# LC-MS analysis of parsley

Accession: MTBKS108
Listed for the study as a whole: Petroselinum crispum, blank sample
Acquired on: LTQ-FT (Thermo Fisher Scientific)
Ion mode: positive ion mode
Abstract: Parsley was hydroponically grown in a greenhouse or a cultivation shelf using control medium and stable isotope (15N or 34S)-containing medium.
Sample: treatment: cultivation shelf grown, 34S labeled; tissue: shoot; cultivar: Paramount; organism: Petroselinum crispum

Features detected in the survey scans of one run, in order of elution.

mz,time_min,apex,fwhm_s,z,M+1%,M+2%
864.5253,97.37,1.7e5,21,1,56,18
940.5760,97.37,7.2e4,23,1,48,-
819.4611,97.37,5.0e4,20,-,-,-
650.4133,97.37,3.3e4,31,-,-,-
750.2014,97.37,2.5e4,15,-,-,-
501.3583,97.37,2.1e4,25,-,-,-
961.5049,97.40,5.9e4,30,1,70,-
905.5442,97.40,4.3e4,23,1,71,-
635.4225,97.40,2.0e4,18,-,-,-
801.4718,97.46,8.0e4,23,-,-,-
518.3437,97.46,2.3e4,48,-,-,-
327.2711,97.60,2.0e5,670,-,-,-
798.5190,97.60,6.0e4,49,-,-,-
776.5735,97.60,5.0e4,26,-,-,-
547.3291,97.60,3.2e4,21,-,-,-
799.5093,97.60,2.9e4,39,-,-,-
1124.1015,97.60,2.3e4,31,-,-,-
781.5242,97.60,2.3e4,33,-,-,-
621.3985,97.66,5.4e4,35,-,-,-
843.0953,97.66,3.0e4,78,-,-,-
403.2324,97.72,7.4e4,25,-,-,-
482.3241,97.72,7.1e4,52,1,28,-
441.1876,97.72,4.8e4,21,-,-,-
425.2141,97.72,4.1e4,25,-,-,-
653.5317,97.72,2.8e4,137,-,-,-
764.5369,97.72,2.7e4,25,-,-,-
503.2979,97.76,3.0e4,19,-,-,-
329.1586,97.76,2.8e4,16,-,-,-
951.8470,97.76,2.3e4,87,-,-,-
1127.6293,97.76,2.3e4,34,-,-,-
287.0911,97.81,5.4e4,40,-,-,-
839.4706,97.81,4.5e4,15,-,-,-
369.1246,97.81,4.5e4,22,-,-,-
951.8386,97.81,2.4e4,63,-,-,-
801.4753,97.86,1.1e5,46,1,43,-
761.4841,97.86,5.9e4,49,-,-,-
864.5247,97.93,1.8e5,22,-,-,-
885.4559,97.93,1.6e5,22,1,53,21
803.3865,97.93,1.4e5,26,1,45,-
847.5002,97.93,6.8e4,19,-,-,-
753.4766,97.97,1.2e5,26,-,-,-
732.5483,97.97,6.2e4,23,-,-,-
577.3715,98.02,6.6e4,30,1,27,-
399.2707,98.08,2.3e4,21,-,-,-
625.2635,98.14,5.4e4,21,-,-,-
324.2891,98.14,4.0e4,21,-,-,-
391.2641,98.20,3.6e4,24,-,-,-
721.5574,98.26,6.2e4,29,1,54,-
733.3821,98.26,2.8e4,25,-,-,-
733.5213,98.26,2.1e4,44,-,-,-
688.5186,98.32,7.3e4,25,1,35,-
962.2408,98.32,3.4e4,17,-,-,-
519.2119,98.32,3.2e4,152,-,-,-
967.4171,98.32,2.9e4,66,-,-,-
681.1669,98.32,2.1e4,90,-,-,-
709.4489,98.37,1.5e5,25,1,41,-
565.4046,98.37,4.7e4,32,1,52,-
693.4759,98.37,2.5e4,22,-,-,-
527.1829,98.43,1.9e5,21,1,30,-
489.2271,98.43,1.4e5,21,1,35,-
506.2541,98.43,4.9e4,18,-,-,-
520.2697,98.43,4.8e4,21,-,-,-
533.3459,98.43,3.4e4,43,1,45,-
841.4425,98.43,2.2e4,32,-,-,-
712.4534,98.50,2.3e4,37,-,-,-
611.1843,98.56,3.0e4,62,-,-,-
590.3825,98.56,3.0e4,77,-,-,-
745.5093,98.56,2.2e4,37,-,-,-
735.5324,98.62,4.5e4,127,-,-,-
421.2015,98.62,4.2e4,23,-,-,-
851.6353,98.62,2.5e4,98,-,-,-
699.5012,98.62,2.2e4,22,-,-,-
655.2757,98.68,3.0e4,23,1,38,-
658.5153,98.68,2.6e4,19,-,-,-
644.4954,98.75,7.4e4,23,-,-,-
959.6880,98.75,2.7e4,75,-,-,-
516.9761,98.75,2.4e4,16,-,-,-
636.4183,98.75,2.3e4,48,-,-,-
627.4661,98.75,2.3e4,24,-,-,-
721.3935,98.82,1.2e5,47,1,38,-
962.2483,98.82,4.1e4,16,-,-,-
631.1171,98.82,2.0e4,74,-,-,-
700.4627,98.89,1.6e5,43,1,50,-
657.3794,98.89,4.0e4,64,-,-,-
647.4136,98.89,3.8e4,27,-,-,-
662.4367,98.89,2.5e4,54,-,-,-
963.5149,98.89,2.2e4,36,-,-,-
794.5048,98.96,9.4e4,28,-,-,-
815.4337,98.96,5.4e4,32,-,-,-
602.4240,98.96,5.4e4,54,-,-,-
777.4812,98.96,4.8e4,19,-,-,-
705.4204,98.96,4.4e4,47,-,-,-
740.4828,98.96,4.0e4,61,-,-,-
563.3895,98.96,3.9e4,64,-,-,-
1124.1171,98.96,3.2e4,54,-,-,-
493.3300,98.96,2.3e4,55,-,-,-
483.0729,98.96,2.0e4,42,-,-,-
943.5159,99.04,1.9e5,35,1,55,-
921.5262,99.04,6.7e4,27,-,-,-
640.4030,99.04,6.0e4,67,-,-,-
991.5878,99.04,4.0e4,24,-,-,-
575.4309,99.04,3.4e4,31,-,-,-
922.5413,99.04,3.0e4,45,-,-,-
520.4639,99.04,2.8e4,50,-,-,-
325.2380,99.04,2.3e4,20,-,-,-
612.6459,99.04,2.2e4,54,-,-,-
621.3975,99.13,2.0e5,27,1,31,-
841.4861,99.13,7.8e4,27,1,40,-
299.2003,99.13,4.2e4,46,-,-,-
605.4263,99.13,3.1e4,27,-,-,-
507.3468,99.13,3.1e4,55,-,-,-
649.4035,99.13,2.2e4,41,-,-,-
820.5562,99.22,1.3e5,31,1,49,-
597.3905,99.22,6.5e4,41,-,-,-
598.3989,99.22,6.0e4,41,-,-,-
503.3698,99.22,3.6e4,35,-,-,-
673.2243,99.22,2.9e4,43,-,-,-
480.4876,99.22,2.3e4,31,-,-,-
614.4795,99.22,2.2e4,64,-,-,-
564.3919,99.22,2.1e4,45,-,-,-
767.5010,99.22,2.1e4,66,-,-,-
671.3706,99.28,2.0e5,46,1,47,14
631.3992,99.28,7.3e4,45,-,-,-
632.4034,99.28,5.0e4,54,-,-,-
962.2369,99.28,4.5e4,23,-,-,-
1124.1090,99.34,2.7e4,51,-,-,-
639.4013,99.41,1.4e5,67,-,-,-
735.5269,99.41,3.2e4,21,-,-,-
577.3714,99.48,1.8e5,27,1,32,-
556.4424,99.48,4.8e4,22,-,-,-
561.3982,99.48,3.4e4,20,-,-,-
777.4801,99.66,8.4e4,20,-,-,-
962.4896,99.66,6.7e4,59,-,-,-
739.4792,99.66,5.9e4,39,-,-,-
951.8351,99.66,3.6e4,72,-,-,-
561.1962,99.66,3.1e4,87,-,-,-
815.4344,99.74,2.0e5,25,1,53,-
799.4576,99.74,6.8e4,20,-,-,-
575.4319,99.74,5.4e4,30,-,-,-
668.6088,99.74,2.3e4,95,-,-,-
611.1898,99.82,4.4e4,79,-,-,-
533.3457,99.90,1.4e5,30,1,32,-
922.5568,99.90,2.3e4,40,-,-,-
685.4679,99.98,5.4e4,34,-,-,-
644.5902,99.98,3.0e4,150,-,-,-
895.6985,100.07,8.1e4,20,-,-,-
526.4297,100.07,2.8e4,40,-,-,-
970.6127,100.15,1.5e5,25,1,53,-
282.2791,100.15,1.2e5,70,-,-,-
489.3189,100.15,1.1e5,21,-,-,-
611.4681,100.15,8.0e4,29,1,35,-
610.1846,100.15,7.6e4,168,1,61,-
773.5186,100.15,7.5e4,25,1,57,-
565.4041,100.15,4.1e4,63,-,-,-
936.5746,100.15,3.4e4,24,-,-,-
420.1929,100.15,3.3e4,29,-,-,-
723.4635,100.15,2.9e4,40,-,-,-
521.4204,100.23,3.1e4,37,-,-,-
366.2402,100.23,3.1e4,45,-,-,-
953.8412,100.23,2.9e4,52,-,-,-
717.5228,100.33,1.3e5,144,1,50,-
720.5069,100.33,1.2e5,38,1,32,-
741.4332,100.33,6.2e4,29,-,-,-
750.2067,100.33,4.2e4,67,-,-,-
368.5925,100.33,3.1e4,38,-,-,-
963.5149,100.33,2.3e4,28,-,-,-
731.4346,100.39,1.1e5,24,1,41,-
962.2473,100.39,7.0e4,116,-,-,-
855.5459,100.39,6.7e4,18,-,-,-
699.5167,100.39,4.1e4,57,-,-,-
520.4665,100.39,2.5e4,30,-,-,-
691.4405,100.46,1.5e5,24,1,35,-
655.3947,100.46,9.2e4,28,1,42,-
614.3125,100.46,8.8e4,64,-,-,-
529.3897,100.46,7.7e4,22,-,-,-
673.4308,100.46,7.3e4,14,-,-,-
517.7181,100.46,6.9e4,336,-,-,-
974.7294,100.46,4.6e4,22,-,-,-
679.5476,100.46,4.1e4,25,-,-,-
748.6392,100.46,4.0e4,76,-,-,-
734.5114,100.46,2.3e4,33,-,-,-
839.4696,100.52,1.5e5,18,1,53,-
777.4836,100.52,8.3e4,33,-,-,-
736.5388,100.52,4.6e4,40,-,-,-
597.3912,100.52,3.9e4,61,-,-,-
562.0734,100.52,3.9e4,48,-,-,-
751.5365,100.52,3.3e4,43,-,-,-
598.3990,100.52,3.2e4,38,-,-,-
338.3410,100.52,2.2e4,25,-,-,-
811.5217,100.57,6.4e4,57,1,51,-
328.2855,100.57,5.0e4,56,-,-,-
679.4408,100.57,4.7e4,81,-,-,-
790.5863,100.57,4.2e4,24,-,-,-
345.2816,100.57,3.3e4,56,-,-,-
612.1818,100.57,3.1e4,87,-,-,-
651.1563,100.62,1.8e5,112,1,31,-
742.4887,100.62,1.1e5,21,-,-,-
563.8336,100.62,4.1e4,163,-,-,-
675.7545,100.62,3.0e4,43,-,-,-
1105.7127,100.62,2.3e4,31,-,-,-
